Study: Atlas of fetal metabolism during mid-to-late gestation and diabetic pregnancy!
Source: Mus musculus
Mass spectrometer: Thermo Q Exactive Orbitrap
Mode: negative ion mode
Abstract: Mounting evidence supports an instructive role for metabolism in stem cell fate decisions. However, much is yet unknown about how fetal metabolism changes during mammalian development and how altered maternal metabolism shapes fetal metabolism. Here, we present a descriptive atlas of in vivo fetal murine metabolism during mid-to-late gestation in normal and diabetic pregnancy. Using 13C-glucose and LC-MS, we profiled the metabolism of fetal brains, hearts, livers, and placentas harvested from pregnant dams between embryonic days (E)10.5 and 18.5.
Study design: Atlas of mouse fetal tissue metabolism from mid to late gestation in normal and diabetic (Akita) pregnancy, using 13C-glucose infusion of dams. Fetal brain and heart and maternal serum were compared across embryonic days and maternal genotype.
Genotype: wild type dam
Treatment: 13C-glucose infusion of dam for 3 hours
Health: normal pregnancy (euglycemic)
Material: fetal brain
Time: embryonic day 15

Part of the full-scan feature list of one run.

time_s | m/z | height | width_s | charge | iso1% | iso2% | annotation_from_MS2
92 | 818.5490 | 2.2e6 | 34 | 1 | 48 | - |
92 | 327.2301 | 2.0e6 | 20 | 1 | 22 | - |
92 | 281.2469 | 1.7e6 | 23 | 1 | 22 | 15 |
92 | 766.5166 | 1.5e6 | 37 | 1 | 48 | 17 |
92 | 790.5173 | 1.3e6 | 31 | 1 | 44 | - |
92 | 764.5013 | 1.2e6 | 31 | 1 | 41 | - |
92 | 297.1504 | 1.2e6 | 20 | 1 | 17 | - |
92 | 303.2306 | 1.1e6 | 20 | 1 | 21 | - |
92 | 357.2981 | 8.6e5 | 23 | 1 | 20 | - |
92 | 269.2467 | 4.1e5 | 26 | 1 | 25 | - |
92 | 816.5328 | 3.9e5 | 31 | 1 | 43 | - |
92 | 297.2411 | 3.7e5 | 20 | 1 | 24 | - |
92 | 280.3883 | 3.5e5 | 31 | - | - | - |
92 | 279.2313 | 3.1e5 | 20 | - | - | - |
92 | 88.0608 | 2.7e5 | 34 | - | - | - |
92 | 265.1461 | 2.4e5 | 23 | - | - | - |
94 | 227.1995 | 7.5e7 | 20 | 1 | 14 | 1 |
94 | 449.1464 | 4.2e6 | 20 | 1 | 21 | 3 |
94 | 447.1307 | 1.4e6 | 20 | 1 | 24 | - |
94 | 280.2118 | 1.1e6 | 23 | 1 | 20 | - |
94 | 280.3087 | 6.5e5 | 14 | - | - | - |
94 | 308.2934 | 6.4e5 | 28 | 1 | 23 | - |
94 | 241.2152 | 5.2e5 | 20 | - | - | - |
94 | 253.2153 | 5.0e5 | 20 | - | - | - |
94 | 255.1876 | 4.5e5 | 20 | - | - | - |
94 | 269.2103 | 3.5e5 | 20 | - | - | - |
94 | 213.1836 | 3.4e5 | 17 | - | - | - |
94 | 255.2720 | 3.1e5 | 14 | - | - | - |
94 | 280.1394 | 3.0e5 | 17 | - | - | - |
94 | 248.0780 | 2.6e5 | 26 | - | - | - |
94 | 310.3092 | 2.4e5 | 20 | - | - | - |
97 | 280.2623 | 1.5e8 | 26 | 1 | 20 | 2 |
97 | 278.2468 | 1.8e7 | 23 | 1 | 20 | 5 |
97 | 254.2468 | 7.8e6 | 26 | 1 | 17 | 1 |
97 | 282.2779 | 4.7e6 | 28 | 1 | 19 | 2 |
97 | 205.1575 | 4.6e6 | 23 | 1 | 14 | - |
97 | 171.1368 | 3.3e6 | 17 | 1 | 11 | - |
97 | 385.1753 | 2.0e6 | 23 | 1 | 24 | 7 |
97 | 342.2619 | 1.3e6 | 23 | 1 | 25 | - |
97 | 199.1681 | 1.1e6 | 17 | 1 | 14 | - |
97 | 324.2515 | 9.3e5 | 23 | 1 | 23 | - |
97 | 355.1652 | 8.2e5 | 23 | 1 | 18 | - |
97 | 185.1525 | 4.8e5 | 14 | - | - | - |
97 | 412.1859 | 3.7e5 | 17 | 1 | 20 | - |
97 | 239.0576 | 3.5e5 | 23 | - | - | - |
97 | 70.0656 | 3.4e5 | 23 | - | - | - |
97 | 738.4862 | 3.0e5 | 26 | - | - | - |
97 | 342.2455 | 2.6e5 | 26 | - | - | - |
97 | 384.3088 | 2.5e5 | 29 | - | - | - |
97 | 339.2257 | 2.5e5 | 23 | - | - | - |
97 | 340.2461 | 2.4e5 | 20 | - | - | - |
100 | 157.1211 | 5.2e6 | 14 | 1 | 9 | - |
100 | 296.2570 | 2.2e6 | 20 | 1 | 19 | - |
100 | 292.2259 | 1.2e6 | 23 | 1 | 21 | - |
100 | 294.2412 | 9.3e5 | 20 | 1 | 22 | - |
100 | 280.2749 | 6.2e5 | 28 | 1 | 18 | - |
100 | 276.2311 | 3.0e5 | 20 | 1 | 25 | - |
100 | 280.2876 | 2.6e5 | 23 | - | - | - |
100 | 280.3253 | 2.4e5 | 17 | - | - | - |
103 | 312.2519 | 2.7e6 | 20 | 1 | 17 | - |
103 | 314.2675 | 2.3e6 | 20 | 1 | 18 | - |
103 | 310.2363 | 1.2e6 | 23 | 1 | 19 | - |
103 | 280.3161 | 8.3e5 | 14 | 1 | 20 | - |
103 | 308.2207 | 7.8e5 | 20 | 1 | 22 | - |
103 | 584.3520 | 6.0e5 | 26 | 1 | 33 | - |
103 | 417.1521 | 5.4e5 | 20 | - | - | - |
103 | 226.2154 | 4.6e5 | 23 | - | - | - |
103 | 480.3057 | 4.5e5 | 23 | 1 | 26 | - |
103 | 306.2048 | 3.3e5 | 20 | - | - | - |
103 | 227.2393 | 2.7e5 | 23 | - | - | - |
103 | 500.2737 | 2.7e5 | 23 | 1 | 40 | - |
103 | 280.1997 | 2.7e5 | 17 | - | - | - |
103 | 155.1054 | 2.7e5 | 17 | - | - | - |
106 | 143.1055 | 6.5e6 | 14 | 1 | 8 | - |
106 | 233.0745 | 9.9e5 | 14 | 2 | 26 | - |
106 | 326.2309 | 4.9e5 | 23 | - | - | - |
106 | 452.2744 | 4.2e5 | 20 | - | - | - |
106 | 582.3363 | 4.1e5 | 20 | 1 | 25 | - |
106 | 165.0386 | 4.1e5 | 17 | - | - | - |
106 | 524.2736 | 3.4e5 | 26 | 1 | 33 | - |
106 | 280.2972 | 2.7e5 | 26 | - | - | - |
106 | 467.1561 | 2.4e5 | 14 | - | - | - |
106 | 343.1884 | 2.3e5 | 17 | - | - | - |
106 | 436.2794 | 2.3e5 | 20 | - | - | - |
109 | 556.3207 | 2.4e6 | 23 | 1 | 30 | 6 |
109 | 328.2466 | 1.3e6 | 17 | 1 | 17 | - |
109 | 202.0521 | 8.5e5 | 14 | - | - | - |
109 | 163.0742 | 4.4e5 | 11 | - | - | - |
109 | 170.1164 | 4.0e5 | 32 | - | - | - |
109 | 148.9503 | 2.6e5 | 14 | - | - | - |
112 | 129.0899 | 2.6e6 | 11 | - | - | - |
112 | 239.1743 | 1.7e6 | 14 | 1 | 16 | - |
114 | 227.1745 | 5.5e5 | 11 | - | - | - |
114 | 352.1502 | 3.0e5 | 9 | - | - | - |
114 | 226.1426 | 2.4e5 | 14 | - | - | - |
117 | 115.0744 | 1.2e7 | 9 | - | - | - |
117 | 190.1426 | 6.0e6 | 9 | 1 | 8 | - |
117 | 129.0535 | 5.4e6 | 11 | 1 | 6 | - |
117 | 275.0668 | 1.2e6 | 9 | - | - | - |
117 | 241.9942 | 9.3e5 | 11 | 2 | 18 | - |
117 | 159.1004 | 3.9e5 | 11 | - | - | - |
117 | 242.9923 | 3.8e5 | 9 | - | - | - |
117 | 172.1321 | 3.7e5 | 9 | - | - | - |
120 | 199.1429 | 9.8e6 | 12 | 1 | 10 | - |
120 | 135.0429 | 3.2e6 | 9 | - | - | - |
120 | 202.1062 | 2.4e6 | 12 | 1 | 14 | - |
120 | 112.9835 | 1.1e6 | 15 | - | - | - |
120 | 236.0906 | 1.1e6 | 9 | 1 | 17 | - |
120 | 254.1141 | 1.0e6 | 15 | - | - | - |
120 | 181.1324 | 8.1e5 | 9 | - | - | - |
120 | 172.0956 | 5.6e5 | 9 | - | - | - |
120 | 254.6958 | 5.1e5 | 9 | - | - | - |
120 | 205.1163 | 4.3e5 | 9 | - | - | - |
120 | 206.0800 | 3.4e5 | 9 | - | - | - |
120 | 200.1269 | 2.4e5 | 15 | - | - | - |
120 | 699.6680 | 2.3e5 | 9 | - | - | - |
126 | 169.0960 | 8.6e5 | 59 | 1 | 9 | - |
126 | 103.0380 | 5.3e5 | 24 | - | - | - |
126 | 188.0906 | 4.8e5 | 37 | 1 | 15 | - |
126 | 190.0521 | 4.7e5 | 38 | - | - | - |
129 | 115.0379 | 3.0e5 | 32 | - | - | - |
132 | 148.9987 | 2.9e6 | 22 | 1 | 4 | - |
132 | 186.1113 | 5.2e5 | 53 | 1 | 10 | - |
132 | 179.0092 | 4.4e5 | 22 | - | - | - |
132 | 91.0201 | 2.4e5 | 28 | - | - | - |
142 | 121.0273 | 2.0e7 | 35 | 1 | 7 | - |
142 | 134.0450 | 5.3e5 | 41 | 1 | 7 | - |
145 | 117.0536 | 7.7e5 | 41 | 1 | 5 | - |
145 | 176.0364 | 3.9e5 | 41 | 1 | 9 | - |
151 | 125.0335 | 7.4e5 | 35 | 1 | 8 | - |
177 | 162.0208 | 6.2e5 | 34 | 1 | 8 | 11 |
177 | 217.0016 | 2.9e5 | 41 | 1 | 5 | 31 |
186 | 103.0380 | 1.5e6 | 60 | - | - | - |
186 | 204.0643 | 4.2e5 | 34 | 1 | 12 | - |
195 | 218.1012 | 1.1e7 | 51 | 1 | 9 | 1 |
195 | 437.2103 | 1.2e6 | 32 | 1 | 19 | 4 |
198 | 240.0831 | 2.8e5 | 47 | - | - | - |
202 | 111.0180 | 2.7e6 | 28 | 1 | 4 | - |
202 | 132.0103 | 3.4e5 | 38 | 1 | 3 | 5 |
211 | 116.9265 | 6.5e5 | 13 | - | - | - |
211 | 194.9036 | 2.5e5 | 29 | - | - | - |
214 | 130.0488 | 6.8e5 | 44 | 1 | 6 | 3 |
217 | 189.0018 | 5.9e5 | 67 | - | - | - |
221 | 190.0698 | 1.5e6 | 45 | 1 | 13 | 4 |
221 | 89.0225 | 1.0e6 | 19 | - | - | - |
221 | 160.0593 | 6.7e5 | 51 | - | - | - |
221 | 385.1255 | 5.5e5 | 25 | 1 | 15 | 6 |
221 | 356.0264 | 4.5e5 | 22 | 1 | 12 | 7 |
221 | 134.0450 | 4.1e5 | 38 | 1 | 6 | - |
224 | 166.0157 | 7.5e6 | 38 | 1 | 5 | 4 |
227 | 92.0321 | 6.4e5 | 16 | - | - | - |
230 | 181.0484 | 1.8e6 | 32 | 1 | 9 | - |
230 | 112.0495 | 3.6e5 | 35 | 1 | 6 | - |
233 | 89.0224 | 3.7e7 | 13 | - | - | - |
237 | 160.0592 | 1.1e6 | 32 | 1 | 7 | - |
237 | 89.0327 | 8.3e5 | 22 | - | - | - |
237 | 196.0262 | 3.6e5 | 38 | 1 | 6 | 4 |
240 | 92.0324 | 2.7e7 | 13 | 1 | 0 | 1 |
240 | 164.0694 | 1.0e7 | 22 | 1 | 9 | 1 |
240 | 410.0839 | 1.4e6 | 25 | 1 | 17 | 7 |
240 | 89.0137 | 1.3e6 | 25 | 1 | 13 | - |
240 | 327.0209 | 4.5e5 | 25 | 1 | 12 | 30 |
240 | 89.0443 | 2.8e5 | 13 | - | - | - |
243 | 89.0117 | 6.6e5 | 13 | 1 | 9 | - |
243 | 189.0531 | 4.7e5 | 22 | 1 | 10 | 44 |
243 | 92.0422 | 4.0e5 | 13 | - | - | - |
243 | 89.0261 | 3.9e5 | 32 | 1 | 7 | 13 |
243 | 89.0105 | 3.9e5 | 13 | 1 | 11 | - |
243 | 89.0292 | 3.6e5 | 22 | 1 | 8 | 26 |
246 | 89.0224 | 1.5e8 | 29 | 1 | 0 | 6 |
246 | 92.0324 | 3.4e7 | 32 | 1 | 0 | 1 |
246 | 90.0258 | 1.5e7 | 32 | 1 | 0 | 3 |
246 | 187.0396 | 4.9e6 | 22 | 1 | 18 | 9 |
246 | 190.0497 | 1.9e6 | 22 | 1 | 11 | 5 |
246 | 186.0432 | 1.2e6 | 22 | 1 | 20 | 74 |
246 | 408.1377 | 7.0e5 | 25 | 1 | 24 | 4 |
246 | 87.0069 | 2.4e5 | 35 | - | - | - |
249 | 111.0180 | 4.9e6 | 38 | 1 | 5 | - |
249 | 243.0600 | 1.1e6 | 35 | 1 | 11 | 2 |
249 | 89.0253 | 1.0e6 | 32 | 1 | 6 | 80 |
249 | 89.0247 | 8.8e5 | 32 | 1 | 3 | 6 |
249 | 89.0198 | 8.6e5 | 25 | 1 | 7 | 4 |
249 | 89.0172 | 5.6e5 | 19 | 1 | 11 | 6 |
249 | 88.9997 | 4.4e5 | 13 | - | - | - |
249 | 404.1275 | 3.0e5 | 25 | 1 | 17 | - |
249 | 433.0697 | 2.8e5 | 25 | 1 | 22 | - |
249 | 462.1691 | 2.4e5 | 25 | - | - | - |
252 | 89.0453 | 5.0e5 | 22 | - | - | - |
252 | 89.0304 | 4.0e5 | 25 | 1 | 14 | 13 |
252 | 245.0756 | 3.8e5 | 32 | 1 | 9 | - |
252 | 92.0425 | 3.7e5 | 16 | - | - | - |
252 | 221.0099 | 3.2e5 | 22 | - | - | - |
256 | 135.0640 | 5.5e5 | 32 | 1 | 7 | - |
256 | 89.0272 | 3.6e5 | 32 | 1 | 8 | 9 |
259 | 91.0380 | 5.1e5 | 32 | - | - | - |
259 | 89.0340 | 3.2e5 | 29 | - | - | - |
262 | 135.0290 | 1.4e6 | 38 | 1 | 7 | - |
265 | 152.0001 | 1.3e7 | 28 | 1 | 3 | 4 |
265 | 396.0684 | 2.1e6 | 19 | 1 | 15 | 3 |
268 | 130.0852 | 2.0e7 | 41 | 1 | 7 | - |
268 | 193.0695 | 1.3e6 | 29 | 1 | 7 | - |
268 | 119.0329 | 3.7e5 | 53 | 1 | 5 | - |
268 | 372.1018 | 2.6e5 | 22 | 1 | 19 | - |
272 | 306.0554 | 1.6e6 | 16 | 1 | 10 | 2 |
272 | 217.0807 | 1.3e6 | 32 | 1 | 17 | 12 |
272 | 220.0907 | 2.3e5 | 32 | 1 | 14 | 8 |
275 | 128.0332 | 2.6e6 | 34 | 1 | 9 | 6 |
278 | 103.0129 | 4.0e5 | 28 | 1 | 5 | - |
281 | 160.0956 | 2.3e5 | 34 | 1 | 9 | - |
284 | 155.0075 | 4.0e5 | 28 | - | - | - |
287 | 187.0701 | 7.5e5 | 28 | 1 | 9 | 6 |
290 | 144.0280 | 6.6e5 | 25 | 1 | 6 | 9 |
290 | 178.0699 | 5.8e5 | 28 | 1 | 7 | - |
290 | 126.0175 | 3.1e5 | 25 | 1 | 7 | - |
290 | 150.0373 | 3.0e5 | 22 | - | - | - |
293 | 146.0437 | 8.4e6 | 25 | 1 | 6 | 94 |
293 | 116.0332 | 2.6e5 | 25 | - | - | - |
297 | 267.0714 | 4.0e5 | 31 | 1 | 13 | - |
300 | 189.0382 | 1.5e6 | 22 | 1 | 8 | - |
300 | 203.0652 | 3.6e5 | 25 | 1 | 13 | - |
303 | 203.0804 | 6.1e6 | 25 | 1 | 11 | 1 |
303 | 124.9893 | 3.8e6 | 22 | 1 | 2 | 4 |
303 | 225.0622 | 2.8e5 | 28 | 1 | 13 | - |
309 | 372.9998 | 3.0e5 | 28 | 1 | 11 | 6 |
312 | 199.0354 | 1.8e7 | 31 | 1 | 5 | 1 |
312 | 399.0793 | 1.1e6 | 16 | 1 | 12 | 2 |
312 | 389.0460 | 8.7e5 | 22 | 1 | 12 | - |
312 | 136.0382 | 3.2e5 | 28 | 1 | 7 | - |
312 | 410.1221 | 2.6e5 | 28 | - | - | - |
315 | 391.0616 | 1.6e6 | 28 | 1 | 13 | 3 |
315 | 221.0174 | 2.7e5 | 31 | - | - | - |
318 | 163.0589 | 1.1e6 | 12 | - | - | - |
321 | 191.0175 | 1.5e7 | 41 | 1 | 7 | 1 |
321 | 383.0436 | 9.4e5 | 25 | 1 | 13 | 3 |
321 | 85.0276 | 3.0e5 | 63 | - | - | - |
324 | 129.0172 | 7.1e6 | 50 | 1 | 5 | 1 |
324 | 242.0761 | 1.8e6 | 28 | 1 | 10 | 1 |
327 | 163.0590 | 1.7e6 | 22 | 1 | 6 | - |
327 | 151.0239 | 1.0e6 | 13 | 1 | 6 | 6 |
327 | 173.0545 | 5.3e5 | 28 | 1 | 10 | 4 |
327 | 171.0641 | 3.3e5 | 31 | 1 | 9 | - |
327 | 443.1035 | 2.6e5 | 19 | 1 | 17 | - |
334 | 116.0696 | 1.0e7 | 25 | 1 | 5 | - |
334 | 152.9936 | 2.6e5 | 25 | - | - | - |
337 | 166.0521 | 2.9e6 | 91 | - | - | - |
337 | 243.0601 | 2.0e6 | 28 | 1 | 10 | 1 | Pseudouridine, C9H12N2O6 [M-H]-
337 | 128.0696 | 6.4e5 | 25 | 1 | 6 | - |
340 | 168.0756 | 3.1e5 | 22 | 1 | 7 | - |
343 | 179.0539 | 5.7e5 | 28 | - | - | - |
350 | 94.9786 | 1.6e6 | 340 | - | - | - |
353 | 294.9910 | 5.3e5 | 63 | - | - | - |
353 | 254.0132 | 4.8e5 | 41 | 1 | 6 | - |
356 | 114.0540 | 1.2e7 | 25 | 1 | 7 | 3 |
356 | 270.0632 | 6.4e5 | 22 | 1 | 10 | 4 |
356 | 372.0905 | 3.6e5 | 22 | 1 | 16 | - |
356 | 300.0370 | 3.0e5 | 31 | 1 | 8 | - |
356 | 354.0289 | 3.0e5 | 19 | 1 | 12 | - |
359 | 180.0644 | 8.8e6 | 22 | 1 | 9 | - |
359 | 383.1195 | 1.1e6 | 16 | 1 | 21 | - |
359 | 391.1513 | 7.0e5 | 19 | 1 | 18 | 4 |
359 | 202.0463 | 5.3e5 | 22 | 1 | 11 | - |
362 | 135.0277 | 1.2e7 | 31 | 1 | 8 | 1 |
362 | 151.0589 | 4.7e5 | 28 | 1 | 8 | - |
362 | 295.0817 | 2.8e5 | 22 | 1 | 14 | - |
362 | 138.0377 | 2.5e5 | 25 | - | - | - |
366 | 327.0541 | 7.9e5 | 35 | 1 | 16 | 4 |
366 | 164.0365 | 3.2e5 | 22 | - | - | - |
366 | 139.0411 | 2.8e5 | 22 | - | - | - |
369 | 341.1689 | 4.4e5 | 19 | 1 | 15 | - |
372 | 287.0498 | 3.3e6 | 22 | 1 | 11 | 2 |
372 | 111.0179 | 4.7e5 | 22 | 1 | 5 | - |
375 | 101.0224 | 1.6e6 | 25 | 1 | 4 | - |
375 | 163.0226 | 6.4e5 | 22 | 1 | 5 | - |
375 | 383.1109 | 3.0e5 | 19 | 1 | 15 | - |
378 | 222.0961 | 2.3e6 | 22 | 1 | 9 | 1 |
378 | 173.0909 | 1.9e6 | 22 | 1 | 6 | - |
378 | 220.1168 | 2.5e5 | 22 | 1 | 9 | - |
381 | 245.0410 | 2.6e6 | 22 | - | - | - |
381 | 167.0188 | 2.2e6 | 25 | 1 | 5 | - |
381 | 210.9990 | 4.6e5 | 22 | 1 | 8 | - |
381 | 181.0266 | 2.9e5 | 37 | - | - | - |
387 | 102.0540 | 3.1e5 | 35 | - | - | - |
391 | 197.8057 | 2.0e6 | 13 | - | - | - |
391 | 195.8087 | 1.6e6 | 13 | - | - | - |
391 | 199.8028 | 1.0e6 | 13 | - | - | - |
391 | 270.9438 | 9.6e5 | 25 | 1 | 7 | 99 |
391 | 134.8925 | 5.9e5 | 13 | - | - | - |
391 | 196.0723 | 3.6e5 | 16 | 1 | 7 | 33 |
394 | 162.8368 | 5.1e5 | 19 | - | - | - |
394 | 320.0894 | 5.1e5 | 22 | - | - | - |
394 | 160.8398 | 4.8e5 | 19 | - | - | - |
394 | 215.0305 | 4.5e5 | 26 | 1 | 17 | 33 |
400 | 96.9678 | 4.0e6 | 26 | 1 | 1 | 40 |
400 | 246.0549 | 4.7e5 | 25 | 1 | 9 | 80 |
400 | 347.1001 | 3.3e5 | 25 | 1 | 12 | - |
403 | 208.9836 | 1.1e6 | 35 | 1 | 6 | 31 |
403 | 226.0102 | 1.0e6 | 32 | 1 | 8 | 34 |
403 | 208.9324 | 9.4e5 | 16 | - | - | - |
403 | 145.0120 | 8.9e5 | 31 | - | - | - |
403 | 210.9293 | 3.8e5 | 19 | - | - | - |
403 | 260.9957 | 2.3e5 | 16 | - | - | - |
406 | 226.9942 | 1.3e7 | 32 | 1 | 6 | 33 |
406 | 217.0462 | 4.1e6 | 16 | 1 | 11 | 32 |
406 | 209.0280 | 1.5e6 | 25 | 1 | 6 | - |
406 | 181.0695 | 1.3e6 | 22 | 1 | 12 | 4 |
406 | 308.0962 | 1.2e6 | 19 | 1 | 13 | - |
406 | 189.0018 | 8.1e5 | 28 | 1 | 6 | 5 |
406 | 189.0858 | 7.0e5 | 16 | 1 | 6 | - |
406 | 176.0073 | 6.6e5 | 16 | - | - | - |
406 | 242.0318 | 6.4e5 | 19 | 1 | 7 | - |
406 | 247.0382 | 5.3e5 | 16 | - | - | - |
406 | 117.0172 | 5.2e5 | 32 | 1 | 5 | - |
406 | 246.0446 | 5.1e5 | 16 | - | - | - |
406 | 308.1131 | 5.0e5 | 16 | 1 | 15 | - |
406 | 223.0663 | 4.3e5 | 16 | - | - | - |
406 | 118.0628 | 3.6e5 | 19 | - | - | - |
406 | 161.0069 | 2.8e5 | 28 | - | - | - |
406 | 292.0139 | 2.7e5 | 16 | - | - | - |
406 | 290.0858 | 2.7e5 | 16 | - | - | - |
410 | 118.0488 | 3.5e7 | 19 | 1 | 4 | 1 |
410 | 275.0518 | 2.1e6 | 16 | 1 | 14 | 33 |
410 | 157.0345 | 2.1e6 | 16 | - | - | - |
410 | 173.0069 | 1.4e6 | 28 | 1 | 6 | - |
410 | 165.0382 | 1.2e6 | 50 | 1 | 6 | - |
410 | 300.1274 | 1.0e6 | 16 | 1 | 15 | 6 |
410 | 385.1125 | 5.4e5 | 19 | 1 | 20 | - |
410 | 259.0889 | 5.3e5 | 16 | - | - | - |
410 | 206.0283 | 5.2e5 | 25 | 1 | 8 | - |
410 | 111.0067 | 4.7e5 | 31 | - | - | - |
410 | 99.0067 | 4.6e5 | 28 | 1 | 5 | - |
410 | 142.9963 | 4.5e5 | 25 | 1 | 5 | - |
410 | 328.1221 | 3.8e5 | 16 | 1 | 37 | 24 |
410 | 74.0229 | 3.3e5 | 22 | - | - | - |
410 | 72.0072 | 3.2e5 | 22 | - | - | - |
410 | 193.0111 | 3.2e5 | 16 | - | - | - |
410 | 299.0222 | 3.2e5 | 19 | - | - | - |
410 | 391.1062 | 2.7e5 | 16 | - | - | - |
410 | 247.0478 | 2.6e5 | 16 | - | - | - |
413 | 195.0487 | 3.4e7 | 19 | 1 | 7 | 1 |
413 | 310.0754 | 2.2e6 | 19 | 1 | 12 | 2 |
413 | 387.0749 | 1.4e6 | 19 | 1 | 14 | 3 |
413 | 292.0650 | 7.7e5 | 19 | 1 | 13 | - |
413 | 358.1325 | 6.6e5 | 13 | 1 | 18 | - |
413 | 322.0922 | 5.6e5 | 16 | 1 | 13 | - |
413 | 435.1317 | 5.0e5 | 16 | 1 | 21 | - |
413 | 239.0750 | 4.4e5 | 19 | 1 | 14 | - |
413 | 254.0132 | 4.3e5 | 52 | - | - | - |
413 | 383.0435 | 3.8e5 | 35 | 1 | 16 | - |
413 | 399.0916 | 2.8e5 | 19 | - | - | - |
413 | 309.0915 | 2.4e5 | 19 | - | - | - |
416 | 271.0019 | 8.1e5 | 30 | - | - | - |
416 | 282.0490 | 3.5e5 | 12 | - | - | - |
416 | 79.9551 | 2.4e5 | 9 | - | - | - |
419 | 364.0890 | 1.8e6 | 18 | 1 | 16 | 8 |
419 | 124.0182 | 5.2e5 | 27 | - | - | - |
419 | 306.0839 | 3.3e5 | 15 | - | - | - |
419 | 334.0786 | 3.1e5 | 18 | 1 | 31 | 22 |
419 | 320.0629 | 2.6e5 | 15 | - | - | - |
422 | 123.9679 | 5.2e5 | 15 | - | - | - |
422 | 124.0413 | 4.7e5 | 15 | - | - | - |
425 | 123.9912 | 2.0e6 | 24 | - | - | - |
425 | 749.0746 | 5.3e5 | 18 | 1 | 16 | 27 |
425 | 163.9975 | 4.0e5 | 24 | - | - | - |
425 | 123.9978 | 4.0e5 | 27 | - | - | - |
425 | 874.0883 | 3.7e5 | 18 | 1 | 46 | 40 |
428 | 249.0199 | 4.4e7 | 21 | 1 | 4 | 9 |
428 | 88.0384 | 6.6e6 | 9 | - | - | - |
428 | 499.0471 | 4.0e6 | 15 | 1 | 11 | 16 |
428 | 124.0100 | 1.8e6 | 24 | 1 | 12 | 95 |
428 | 124.0089 | 1.5e6 | 27 | 1 | 15 | 11 |
428 | 624.0607 | 1.2e6 | 18 | 1 | 14 | 22 |
428 | 123.9959 | 1.0e6 | 18 | - | - | - |
428 | 506.1203 | 7.4e5 | 15 | 1 | 14 | 11 |
428 | 124.0145 | 6.1e5 | 18 | - | - | - |
428 | 374.0336 | 5.7e5 | 15 | 1 | 31 | 15 |
428 | 123.9850 | 4.1e5 | 15 | - | - | - |
428 | 124.0164 | 4.0e5 | 18 | - | - | - |
428 | 335.0923 | 3.5e5 | 33 | - | - | - |
428 | 631.1355 | 2.9e5 | 15 | - | - | - |
431 | 124.0052 | 3.0e8 | 24 | 1 | 0 | 5 |
431 | 125.0085 | 6.7e6 | 24 | - | - | - |
431 | 318.0931 | 6.6e6 | 21 | 1 | 11 | 2 |
431 | 381.1070 | 4.0e6 | 18 | 1 | 10 | 4 |
431 | 171.0041 | 3.9e6 | 21 | 1 | 3 | - |
431 | 130.0488 | 2.9e6 | 15 | 1 | 5 | - |
431 | 316.0316 | 2.8e6 | 24 | 1 | 10 | 5 |
431 | 125.0046 | 2.2e6 | 24 | - | - | - |
431 | 79.9550 | 2.0e6 | 21 | - | - | - |
431 | 298.0213 | 8.4e5 | 21 | - | - | - |
431 | 197.0198 | 5.3e5 | 21 | - | - | - |
431 | 256.0933 | 5.2e5 | 24 | 1 | 13 | - |
431 | 147.0660 | 4.7e5 | 18 | - | - | - |
431 | 294.0265 | 2.8e5 | 21 | - | - | - |
431 | 249.0064 | 2.5e5 | 18 | - | - | - |
434 | 505.1020 | 1.9e6 | 15 | 1 | 10 | 14 |
434 | 124.0013 | 1.7e6 | 21 | - | - | - |
434 | 125.0023 | 1.0e6 | 21 | - | - | - |
434 | 630.1155 | 8.3e5 | 15 | - | - | - |
434 | 123.9990 | 7.8e5 | 24 | - | - | - |
434 | 123.9866 | 6.6e5 | 18 | - | - | - |
